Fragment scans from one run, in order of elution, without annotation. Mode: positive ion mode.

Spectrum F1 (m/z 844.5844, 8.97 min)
844.585:999 842.107:45 842.608:44 842.255:9 841.578:9 841.918:8 505.336:7 447.300:7 841.234:6 841.102:5

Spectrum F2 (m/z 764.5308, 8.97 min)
764.527:999 762.537:113 226.954:73 745.523:65 762.869:55 679.471:34 745.192:32 158.961:31 294.939:30 728.943:29

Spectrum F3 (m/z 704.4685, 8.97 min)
704.471:999 430.913:220 226.948:125 365.135:125 158.965:94 702.482:77 681.475:49 701.985:48 681.966:44 366.139:43

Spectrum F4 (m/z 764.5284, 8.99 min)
764.528:999 762.542:79 762.881:71 226.951:60 744.837:53 745.508:50 496.338:44 745.185:41 325.214:35 158.960:26

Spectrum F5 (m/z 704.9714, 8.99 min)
704.974:999 226.951:420 365.138:213 701.982:164 184.889:148 362.929:144 430.918:120 90.978:118 366.138:112 337.103:108

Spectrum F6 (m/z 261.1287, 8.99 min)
261.129:999 155.036:71 90.975:55 205.123:55 203.144:51 161.093:49 177.115:45 219.166:39

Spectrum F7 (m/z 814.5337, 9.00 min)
814.537:999 812.055:116 812.563:113 87.043:56 791.540:43 792.037:34 337.108:19 762.510:19 438.288:18 793.035:16

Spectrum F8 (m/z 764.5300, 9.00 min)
764.528:999 226.951:50 762.864:44 762.525:39 158.965:37 745.175:37 737.499:34 468.310:27 216.923:25 99.079:25

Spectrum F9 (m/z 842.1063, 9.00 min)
842.101:999 621.420:391 822.565:368 505.334:358 737.506:316 226.952:307 117.091:306 447.295:299 822.231:285 389.254:280

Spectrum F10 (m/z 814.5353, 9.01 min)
814.539:999 812.059:112 812.561:95 791.539:53 792.044:38 792.535:29 87.045:23 365.138:18 786.026:13 287.186:12

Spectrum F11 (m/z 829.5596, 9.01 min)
829.560:999 827.579:131 226.952:100 827.079:80 806.555:72 807.055:72 621.425:66 505.337:66 777.538:54 737.499:49

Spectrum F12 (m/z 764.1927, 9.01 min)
764.189:999 762.537:140 226.950:128 744.839:54 409.269:52 87.046:50 762.201:49 496.330:46 284.811:43 727.487:43

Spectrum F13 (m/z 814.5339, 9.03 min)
814.536:999 812.559:110 812.060:101 87.043:48 791.537:38 792.033:34 792.540:20 763.013:18 762.521:16 769.025:12

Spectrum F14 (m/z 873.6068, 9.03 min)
873.604:999 844.586:275 845.084:157 226.950:101 871.125:63 843.580:52 563.363:33 823.242:33 845.605:32 677.440:31

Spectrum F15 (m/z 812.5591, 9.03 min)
87.043:999 791.528:752 792.034:677 792.539:573 812.565:473 793.049:202 226.953:177 741.493:175 763.015:175 763.503:158

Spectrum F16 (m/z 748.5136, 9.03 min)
745.180:999 748.518:967 744.845:634 745.517:612 745.854:324 746.188:156 87.043:107 746.527:75 175.134:58 215.147:52

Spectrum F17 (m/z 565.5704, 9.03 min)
282.279:999 310.310:904 565.567:715 226.951:307 311.313:274 327.337:199 309.326:188 283.281:178 158.960:177 281.294:175

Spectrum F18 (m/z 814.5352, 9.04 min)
814.535:999 812.060:102 812.561:92 791.533:71 792.036:45 87.044:39 764.525:21 792.534:21 81.031:19 226.956:16

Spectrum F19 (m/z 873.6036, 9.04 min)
873.604:999 845.084:81 844.583:79 871.624:51 226.951:45 621.427:29 117.091:28 362.932:28 545.363:25 845.582:23

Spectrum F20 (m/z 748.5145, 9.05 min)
748.513:999 745.180:726 745.513:444 744.853:177 745.854:126 746.530:119 746.046:47 166.130:45 331.718:41 746.179:39

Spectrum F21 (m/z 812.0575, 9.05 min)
792.035:999 791.536:627 812.057:599 87.044:486 792.535:271 764.531:180 763.524:157 117.095:142 793.034:142 808.058:134

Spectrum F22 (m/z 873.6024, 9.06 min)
873.606:999 871.629:86 871.124:52 226.951:47 844.588:27 845.093:17 430.907:15 679.456:13 795.537:12 853.580:11

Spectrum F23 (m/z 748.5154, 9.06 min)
748.515:999 745.180:322 745.515:289 744.845:253 745.848:180 746.532:68 746.186:42 226.951:41 746.055:41 157.126:36

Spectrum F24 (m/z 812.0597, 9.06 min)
791.533:999 812.059:766 87.045:681 792.036:539 792.530:427 764.187:256 764.539:256 226.948:195 763.013:173 117.089:161

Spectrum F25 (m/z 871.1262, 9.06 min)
226.950:999 871.129:967 158.966:458 117.089:402 99.078:398 430.916:365 563.368:347 868.649:338 362.929:324 175.132:305

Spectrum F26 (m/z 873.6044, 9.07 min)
873.603:999 871.127:66 871.625:59 175.131:13 845.078:11 870.125:11 870.614:11 844.578:11 226.950:9 679.465:8

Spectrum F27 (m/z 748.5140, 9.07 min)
748.515:999 745.178:316 745.514:132 744.844:117 745.845:88 157.123:61 746.510:61 226.957:59 184.890:51 206.140:33

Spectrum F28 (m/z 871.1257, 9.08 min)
871.129:999 226.953:669 117.092:468 563.374:415 679.458:409 158.962:386 867.561:320 505.325:313 822.572:284 362.927:264

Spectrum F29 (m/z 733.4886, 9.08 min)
733.492:999 731.516:151 226.948:136 430.913:110 184.889:96 158.965:81 710.997:68 264.181:65 710.486:61 731.003:59

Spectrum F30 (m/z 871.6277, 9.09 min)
871.628:999 226.953:492 563.378:350 389.250:344 447.293:342 505.341:307 621.418:204 448.296:202 429.279:183 679.461:167

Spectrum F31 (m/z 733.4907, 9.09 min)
733.491:999 226.950:181 731.015:155 430.917:76 158.967:66 731.490:64 175.134:45 730.561:45 87.044:44 710.493:41

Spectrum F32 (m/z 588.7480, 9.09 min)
81.031:999 99.082:919 267.179:615 352.891:615 447.280:608 505.341:586 244.165:572 586.416:572 157.118:550 184.886:536

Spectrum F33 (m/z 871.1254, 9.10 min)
871.126:999 226.950:205 737.504:159 621.419:140 505.337:122 117.092:100 679.458:98 795.546:91 563.375:87 175.132:84

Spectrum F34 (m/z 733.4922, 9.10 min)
733.491:999 226.949:112 430.911:109 731.017:109 710.981:75 731.495:68 157.123:58 362.925:51 710.483:49 235.161:46

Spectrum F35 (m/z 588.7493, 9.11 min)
248.166:999 226.952:945 186.122:910 389.254:910 215.148:785 117.090:767 467.311:767 244.165:759 81.032:732 313.200:723

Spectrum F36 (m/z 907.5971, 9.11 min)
873.602:999 874.111:940 874.607:457 875.114:166 226.949:156 873.094:115 872.607:97 158.963:66 875.612:55 362.927:34

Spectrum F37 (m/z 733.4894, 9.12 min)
733.495:999 226.953:124 362.925:72 731.022:69 710.487:67 430.911:67 710.986:59 158.964:49 731.528:49 661.443:40

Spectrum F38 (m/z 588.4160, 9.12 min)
81.031:999 505.334:829 244.172:658 389.253:602 186.124:483 175.135:464 248.166:426 302.208:417 215.141:388 313.196:369

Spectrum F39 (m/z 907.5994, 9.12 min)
873.602:999 874.106:964 874.607:512 875.110:236 226.951:127 873.095:126 872.589:80 875.615:68 873.993:51 158.967:44

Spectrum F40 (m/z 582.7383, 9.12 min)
226.952:999 579.379:904 186.125:868 117.091:862 580.384:755 244.163:618 175.133:600 247.831:594 273.192:583 447.296:553

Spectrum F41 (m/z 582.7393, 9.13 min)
247.832:999 580.388:900 579.395:778 273.185:675 244.165:638 467.303:590 580.054:509 467.813:365 438.798:358 447.293:354

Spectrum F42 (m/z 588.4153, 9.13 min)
447.295:999 267.177:993 389.252:986 186.122:887 184.890:762 117.090:756 226.949:743 99.079:737 158.969:706 247.161:687

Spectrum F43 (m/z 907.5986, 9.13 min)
873.607:999 874.107:861 874.609:473 875.113:236 872.600:91 873.105:88 875.607:87 226.950:71 90.977:27 430.920:24

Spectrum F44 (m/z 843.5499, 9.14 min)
843.561:999 841.919:497 841.582:351 840.919:118 820.554:111 821.048:72 226.956:72 841.219:59 821.549:45 764.880:44

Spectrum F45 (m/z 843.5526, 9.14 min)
843.558:999 841.579:337 841.915:321 841.080:111 820.557:98 822.555:57 87.043:46 841.227:45 226.951:42 840.894:38

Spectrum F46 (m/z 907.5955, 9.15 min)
873.603:999 874.109:794 874.609:522 875.108:206 873.100:76 872.595:70 226.951:62 903.611:47 875.602:46 874.538:42

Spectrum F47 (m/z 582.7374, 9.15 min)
580.051:999 447.293:651 244.164:622 117.089:615 248.163:615 186.122:572 580.717:533 273.188:498 247.830:487 351.220:462

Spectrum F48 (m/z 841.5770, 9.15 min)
841.579:999 820.547:271 226.950:195 821.066:183 87.045:150 822.568:106 821.539:91 791.542:79 838.071:76 837.556:63

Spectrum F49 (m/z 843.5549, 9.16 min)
843.556:999 841.918:241 841.580:240 841.071:96 820.551:61 821.060:53 841.230:29 821.544:27 87.043:27 840.590:24

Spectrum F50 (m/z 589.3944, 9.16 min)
589.396:999 587.545:908 389.248:162 186.125:122 505.336:115 273.188:103 215.144:94 117.092:90 247.832:88 409.270:87

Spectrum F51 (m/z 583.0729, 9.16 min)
580.048:999 580.383:685 247.829:543 389.249:468 81.033:337 267.181:334 184.889:314 303.210:314 447.298:308 580.723:297

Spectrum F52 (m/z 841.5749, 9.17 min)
841.585:999 820.557:587 821.057:496 821.558:253 87.044:236 226.951:229 792.541:174 837.566:153 838.069:112 822.552:108

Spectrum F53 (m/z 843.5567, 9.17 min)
843.557:999 841.580:211 841.916:207 841.077:114 821.060:72 820.561:48 841.231:35 821.562:34 87.044:27 840.901:22

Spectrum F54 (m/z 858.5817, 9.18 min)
858.581:999 836.079:129 835.579:107 563.373:79 737.504:79 856.611:67 244.166:65 679.464:61 836.588:56 273.183:54

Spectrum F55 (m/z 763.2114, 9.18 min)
737.506:999 763.212:855 496.330:563 101.072:463 226.950:384 99.080:381 409.262:374 554.369:371 302.203:360 325.213:340

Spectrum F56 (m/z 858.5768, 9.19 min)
858.579:999 186.124:82 856.607:80 856.102:77 835.576:67 244.164:65 273.188:64 505.335:52 99.081:44 447.299:44

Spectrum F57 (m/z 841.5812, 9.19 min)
841.583:999 820.558:533 821.049:512 821.559:181 87.044:158 226.949:157 362.923:105 822.059:92 203.124:92 792.035:88

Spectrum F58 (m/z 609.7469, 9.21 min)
609.753:999 590.401:420 590.064:323 591.067:206 590.734:202 337.100:133 588.370:112 607.397:106 589.395:96 200.952:92

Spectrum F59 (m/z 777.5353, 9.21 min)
777.538:999 226.952:198 773.857:177 774.545:103 773.519:99 472.908:96 216.925:89 774.197:87 774.452:87 184.890:85

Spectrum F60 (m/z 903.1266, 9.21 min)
903.125:999 873.607:866 874.108:827 874.611:397 901.608:211 587.547:153 900.664:140 899.619:135 872.604:88 873.117:85

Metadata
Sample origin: Homo sapiens
MS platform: maXis
Preparation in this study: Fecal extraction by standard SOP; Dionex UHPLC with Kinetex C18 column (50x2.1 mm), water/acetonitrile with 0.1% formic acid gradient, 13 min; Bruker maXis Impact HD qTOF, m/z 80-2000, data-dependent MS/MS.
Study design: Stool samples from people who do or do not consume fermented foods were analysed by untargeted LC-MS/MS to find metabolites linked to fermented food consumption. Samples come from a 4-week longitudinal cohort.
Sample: material: feces
Dataset: Danone fermentation study
MassIVE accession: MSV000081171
